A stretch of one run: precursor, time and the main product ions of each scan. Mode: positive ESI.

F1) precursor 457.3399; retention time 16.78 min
m/z | Relative intensity
455.3206 | 39
455.2178 | 18
353.1143 | 15
345.2095 | 15
334.2315 | 15
333.0981 | 19
331.1150 | 32
321.2555 | 31
320.2531 | 100
318.2570 | 18
270.0702 | 15
259.0918 | 14
213.0095 | 17
205.1040 | 21
185.1522 | 14
184.9807 | 23
171.0760 | 14
165.0148 | 15
163.0697 | 18
155.1035 | 15
142.9693 | 15
118.9731 | 14

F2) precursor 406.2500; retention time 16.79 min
m/z | Relative intensity
404.2582 | 15
390.2261 | 20
361.2770 | 22
359.2668 | 15
293.1330 | 63
292.1364 | 13
232.9731 | 13
232.0970 | 32
203.0702 | 35
197.1198 | 15
196.1116 | 100
182.0426 | 13
172.1076 | 17
171.0618 | 17
155.0621 | 13
142.0595 | 44
141.0531 | 17
132.9873 | 17
127.0382 | 14
119.0825 | 35
112.0496 | 31
98.0335 | 18

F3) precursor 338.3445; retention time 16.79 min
m/z | Relative intensity
297.3408 | 34
232.0905 | 95
211.1004 | 32
210.1165 | 30
172.0838 | 27
154.1559 | 30
144.0750 | 41
135.1143 | 48
132.9855 | 77
125.1011 | 46
121.1050 | 34
118.9692 | 54
118.0300 | 30
116.0544 | 31
114.0912 | 100
111.0823 | 74
109.1132 | 47
107.0840 | 29
100.0861 | 34
97.1156 | 34
97.1006 | 83
95.0853 | 78

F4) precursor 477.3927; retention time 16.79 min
m/z | Relative intensity
477.3970 | 35
475.4174 | 9
475.3559 | 100
475.2605 | 8
371.1783 | 13
365.2634 | 6
354.2316 | 6
347.2419 | 6
282.1143 | 7
248.1288 | 7
237.1155 | 6
233.0681 | 7
232.9790 | 10
204.0704 | 6
165.0141 | 6
144.1017 | 6
135.0003 | 9
132.9842 | 6
129.9889 | 14
118.9685 | 8
117.9627 | 7
113.0047 | 7

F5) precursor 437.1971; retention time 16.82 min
m/z | Relative intensity
437.1929 | 100
435.2533 | 8
435.2129 | 8
372.1570 | 4
371.1949 | 5
367.2116 | 5
351.1271 | 3
333.2197 | 4
303.1184 | 12
250.1397 | 5
246.1024 | 3
234.0115 | 3
232.9826 | 4
232.0920 | 13
218.0835 | 4
217.1764 | 4
211.0041 | 5
208.9791 | 5
138.9983 | 4
135.0074 | 4
129.9852 | 19
107.9797 | 3

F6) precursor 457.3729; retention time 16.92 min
m/z | Relative intensity
455.3285 | 34
455.2820 | 13
455.1878 | 10
350.2289 | 12
333.1286 | 12
331.1272 | 16
323.1238 | 9
322.2112 | 10
321.2527 | 23
320.2574 | 100
319.2438 | 19
315.1383 | 9
313.1510 | 14
310.1599 | 11
282.0730 | 10
255.9878 | 10
227.2082 | 10
189.0186 | 14
169.9927 | 10
134.9999 | 10
129.9900 | 25
127.1107 | 15

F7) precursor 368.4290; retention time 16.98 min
m/z | Relative intensity
368.4250 | 100
325.3349 | 2
324.3243 | 10
323.2957 | 1
293.2046 | 2
283.2536 | 2
232.9785 | 4
232.0899 | 6
231.0582 | 3
218.0776 | 2
209.0718 | 2
190.1260 | 2
162.9985 | 4
159.0753 | 1
158.9671 | 2
135.1157 | 2
129.9876 | 7
119.0565 | 2
95.0843 | 2

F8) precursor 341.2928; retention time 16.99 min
m/z | Relative intensity
250.9994 | 36
234.1585 | 33
206.9957 | 44
205.0082 | 39
185.0540 | 35
135.1151 | 44
135.0044 | 100
129.9903 | 71
116.0654 | 35
111.0822 | 81
109.1014 | 43
100.0817 | 46

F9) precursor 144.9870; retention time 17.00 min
m/z | Relative intensity
135.9776 | 5
133.9595 | 31
132.0036 | 5
131.9606 | 87
123.9641 | 31
121.9661 | 100
105.9723 | 4
105.9531 | 18
104.9676 | 4
104.0512 | 3
103.9554 | 32

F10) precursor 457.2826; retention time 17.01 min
m/z | Relative intensity
457.2770 | 100
455.3889 | 3
455.3360 | 15
455.2847 | 5
455.2031 | 18
415.0534 | 3
353.1178 | 3
353.0504 | 3
350.2263 | 5
323.1213 | 4
321.2654 | 6
320.2560 | 30
319.2367 | 5
304.9688 | 3
302.2532 | 4
255.0238 | 3
236.9931 | 3
183.0172 | 3
118.9726 | 4

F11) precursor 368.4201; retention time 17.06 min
m/z | Relative intensity
368.4221 | 100
366.3124 | 2
325.3321 | 3
324.3708 | 1
324.3229 | 8
321.1662 | 2
313.3220 | 3
301.2183 | 1
285.2863 | 1
283.2650 | 2
246.0967 | 1
243.0559 | 2
232.9789 | 2
232.0882 | 8
208.9721 | 2
205.0806 | 1
199.9727 | 2
194.0408 | 1
133.0747 | 1
129.9893 | 2
110.1030 | 2
95.0864 | 2

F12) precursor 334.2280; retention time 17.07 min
m/z | Relative intensity
334.2327 | 15
332.3377 | 10
332.2043 | 7
314.2216 | 5
301.1817 | 5
253.0056 | 5
240.2687 | 35
239.1615 | 7
221.0753 | 5
213.2399 | 6
212.2358 | 9
198.9920 | 5
189.0887 | 5
159.0789 | 7
158.9610 | 14
132.9861 | 7
129.9871 | 100
119.0846 | 50
118.9774 | 5
118.0814 | 6
117.0735 | 6

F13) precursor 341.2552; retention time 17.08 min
m/z | Relative intensity
297.2972 | 37
232.9795 | 60
232.0869 | 49
205.0769 | 59
203.0595 | 44
174.9905 | 40
173.0008 | 48
161.0216 | 42
151.9709 | 37
150.1438 | 39
135.9680 | 40
135.0048 | 90
129.9892 | 100
126.0944 | 43
123.1161 | 51
118.9730 | 40
116.9916 | 37
113.0708 | 46
108.0921 | 45
104.9947 | 48
97.1008 | 100
97.0626 | 59

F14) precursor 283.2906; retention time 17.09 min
m/z | Relative intensity
240.2697 | 11
202.8710 | 12
162.9014 | 24
149.1332 | 12
139.1096 | 12
135.1173 | 32
134.0981 | 13
128.1063 | 20
126.9742 | 12
125.0958 | 16
123.1148 | 11
121.0997 | 44
114.0927 | 15
111.1150 | 19
111.0807 | 24
109.0998 | 16
107.0829 | 67
100.0762 | 62
97.1011 | 100
97.0658 | 35
96.0889 | 15
95.0855 | 74

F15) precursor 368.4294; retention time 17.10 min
m/z | Relative intensity
368.4255 | 100
366.4015 | 2
349.2026 | 2
331.2140 | 2
325.3286 | 5
324.3263 | 7
311.3104 | 2
284.2883 | 2
261.1384 | 1
261.1021 | 2
251.0089 | 2
246.1305 | 1
235.0940 | 1
232.9689 | 2
232.1242 | 2
232.0954 | 4
188.9885 | 2
142.9681 | 1
135.1151 | 1
129.9873 | 6
117.0731 | 2
107.9781 | 2

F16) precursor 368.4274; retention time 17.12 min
m/z | Relative intensity
368.4238 | 100
366.2523 | 2
341.1542 | 2
333.2528 | 2
325.3384 | 2
324.3300 | 6
284.3125 | 1
256.2640 | 2
235.2239 | 2
233.0955 | 3
232.9854 | 2
232.0904 | 6
232.0415 | 1
213.1436 | 2
212.1380 | 1
210.1189 | 1
207.2188 | 1
191.0719 | 1
174.0120 | 1
147.1172 | 1
115.1008 | 2
95.0855 | 2

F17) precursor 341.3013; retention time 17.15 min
m/z | Relative intensity
339.1763 | 38
296.2932 | 35
259.1491 | 39
256.0819 | 32
255.2409 | 46
255.0554 | 37
232.0938 | 51
228.1622 | 37
210.1304 | 34
205.1242 | 45
188.9822 | 53
184.2080 | 72
169.1066 | 43
155.1422 | 43
154.9712 | 32
135.0003 | 100
129.9836 | 68
128.9968 | 45
126.9811 | 35
121.0988 | 37
97.0638 | 36
97.0108 | 42

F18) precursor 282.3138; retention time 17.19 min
m/z | Relative intensity
240.2678 | 18
153.1222 | 9
147.1180 | 12
139.1128 | 13
135.1160 | 34
134.0979 | 10
129.9909 | 10
125.0968 | 16
121.0997 | 50
115.0951 | 17
114.0907 | 39
111.1164 | 24
111.0801 | 23
109.1030 | 38
107.9633 | 10
107.0860 | 40
100.1136 | 12
100.0770 | 53
98.1020 | 21
97.1026 | 84
97.0638 | 58
95.0849 | 100

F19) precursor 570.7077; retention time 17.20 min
m/z | Relative intensity
568.4568 | 31
568.3865 | 24
554.0010 | 21
465.0656 | 18
437.2416 | 29
437.1974 | 100
394.1221 | 23
320.2833 | 19
318.2394 | 30
314.1991 | 19
311.2910 | 27
284.2852 | 19
270.0887 | 23
264.9435 | 19
242.9835 | 20
232.0979 | 24
226.9504 | 23
218.0743 | 38
163.0040 | 20
158.9616 | 37
133.0887 | 18
129.9867 | 18

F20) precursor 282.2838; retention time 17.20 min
m/z | Relative intensity
240.2665 | 15
238.2577 | 12
163.1531 | 11
149.1303 | 17
139.1123 | 12
135.1176 | 21
128.1021 | 16
125.0956 | 18
121.1007 | 21
114.1278 | 17
114.0918 | 25
111.1240 | 17
111.0814 | 27
109.1008 | 52
108.0865 | 15
107.0848 | 62
105.0689 | 14
100.1120 | 10
100.0761 | 30
97.1008 | 100
97.0659 | 52
95.0858 | 89

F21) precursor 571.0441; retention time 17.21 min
m/z | Relative intensity
571.0453 | 100
569.3641 | 11
568.6017 | 8
568.4694 | 17
545.0395 | 7
517.8193 | 7
437.2350 | 12
437.1959 | 33
421.2012 | 8
396.2541 | 7
369.0869 | 8
351.2199 | 9
324.1308 | 8
318.2365 | 11
273.0170 | 8
265.9663 | 9
232.0886 | 7
214.1253 | 8
197.9709 | 8
197.1192 | 7
173.0887 | 9
158.9598 | 15

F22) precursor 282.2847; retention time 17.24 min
m/z | Relative intensity
242.2549 | 14
240.2702 | 16
135.1166 | 28
129.9904 | 12
128.1076 | 15
125.0986 | 14
121.1039 | 32
119.0892 | 9
114.0897 | 32
112.0794 | 9
111.1183 | 24
111.0808 | 46
109.1023 | 47
108.0855 | 10
107.0845 | 45
105.0703 | 11
100.1113 | 14
100.0749 | 60
98.0658 | 10
97.1010 | 74
97.0652 | 33
95.0853 | 100

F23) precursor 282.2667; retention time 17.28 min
m/z | Relative intensity
149.1318 | 12
139.1156 | 9
135.1154 | 10
123.1245 | 12
122.1058 | 11
121.1001 | 33
114.0897 | 41
111.1148 | 25
111.0805 | 45
109.0990 | 38
107.0869 | 33
105.0666 | 13
102.0890 | 11
101.0788 | 16
100.0761 | 46
99.0831 | 9
98.1024 | 20
97.1010 | 86
97.0680 | 50
96.0824 | 19
95.1262 | 10
95.0863 | 100

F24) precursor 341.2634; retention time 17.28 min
m/z | Relative intensity
341.2644 | 100
339.2924 | 10
297.1693 | 7
280.3144 | 6
261.0742 | 8
241.2701 | 7
235.0842 | 6
206.0444 | 6
201.0404 | 7
195.0839 | 6
190.0540 | 7
188.9918 | 13
173.0999 | 7
139.1163 | 7
134.9991 | 12
129.9858 | 6
125.1099 | 8
125.0955 | 6
120.9855 | 12
118.9686 | 6
98.1039 | 10
98.0208 | 6

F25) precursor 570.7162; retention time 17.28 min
m/z | Relative intensity
570.7079 | 100
568.5741 | 5
556.6888 | 4
502.3858 | 8
501.3735 | 6
459.2038 | 5
437.2049 | 12
380.2188 | 5
365.2378 | 5
359.1383 | 6
291.9666 | 5
275.0296 | 4
230.1236 | 5
230.0045 | 5
227.1875 | 4
187.0021 | 4
162.1017 | 4
158.9625 | 6
151.0317 | 5
146.9980 | 4
135.0226 | 5
129.9853 | 15

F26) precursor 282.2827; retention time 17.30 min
m/z | Relative intensity
163.1469 | 11
149.1418 | 9
147.1198 | 10
135.1167 | 55
134.0939 | 10
123.1176 | 19
121.1012 | 26
116.1253 | 9
114.1275 | 9
114.0914 | 33
111.1180 | 12
111.0788 | 34
109.1011 | 34
107.9693 | 10
107.0871 | 49
105.0680 | 12
101.1177 | 12
100.0751 | 45
98.1028 | 22
97.1019 | 71
97.0648 | 41
95.0858 | 100

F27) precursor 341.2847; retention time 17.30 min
m/z | Relative intensity
339.7169 | 58
339.1181 | 58
265.1147 | 97
255.0367 | 68
253.1356 | 62
232.0943 | 78
210.1305 | 69
210.1037 | 74
188.9901 | 85
175.9749 | 71
161.0213 | 66
157.1422 | 69
154.9874 | 69
154.9687 | 74
143.1059 | 80
137.0945 | 58
132.9842 | 78
129.9841 | 100
120.1015 | 66
111.1003 | 77
109.0986 | 69
107.9688 | 95

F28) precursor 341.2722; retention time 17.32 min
m/z | Relative intensity
318.2136 | 73
296.3104 | 37
255.2277 | 76
255.0649 | 69
254.0509 | 48
233.1259 | 35
232.9833 | 50
223.0582 | 37
213.0136 | 36
210.9599 | 39
207.0047 | 49
204.0630 | 50
186.2267 | 36
144.9337 | 43
135.0077 | 100
120.0268 | 34
112.9585 | 42
109.0955 | 37
109.0681 | 44
107.0844 | 45
100.0750 | 38
98.1029 | 70

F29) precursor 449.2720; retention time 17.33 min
m/z | Relative intensity
447.2963 | 79
447.1798 | 34
243.9371 | 49
226.9516 | 100

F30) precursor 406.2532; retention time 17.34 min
m/z | Relative intensity
390.3654 | 16
336.2454 | 29
335.1750 | 22
295.1521 | 18
294.1411 | 34
293.1394 | 93
284.0721 | 16
275.1342 | 16
232.0922 | 23
203.0281 | 17
197.1547 | 18
197.1132 | 25
196.1122 | 100
165.1174 | 22
165.0867 | 17
160.9475 | 17
156.9922 | 21
155.0658 | 17
142.0581 | 36
135.0040 | 40
119.0836 | 36
112.0941 | 17

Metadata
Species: Penicillium solitum
Instrument: compact
Preparation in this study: Cultures grown on Cheese Curd Agar, extracted with acetonitrile, analysed by LC-MS/MS on a Bruker compact instrument.
Medium: Cheese Curd Agar
Genotype: wild type
Extract: acetonitrile
Method: LC-MS/MS, Bruker compact
Title: 20200304 WT laeA P.solitum extracts
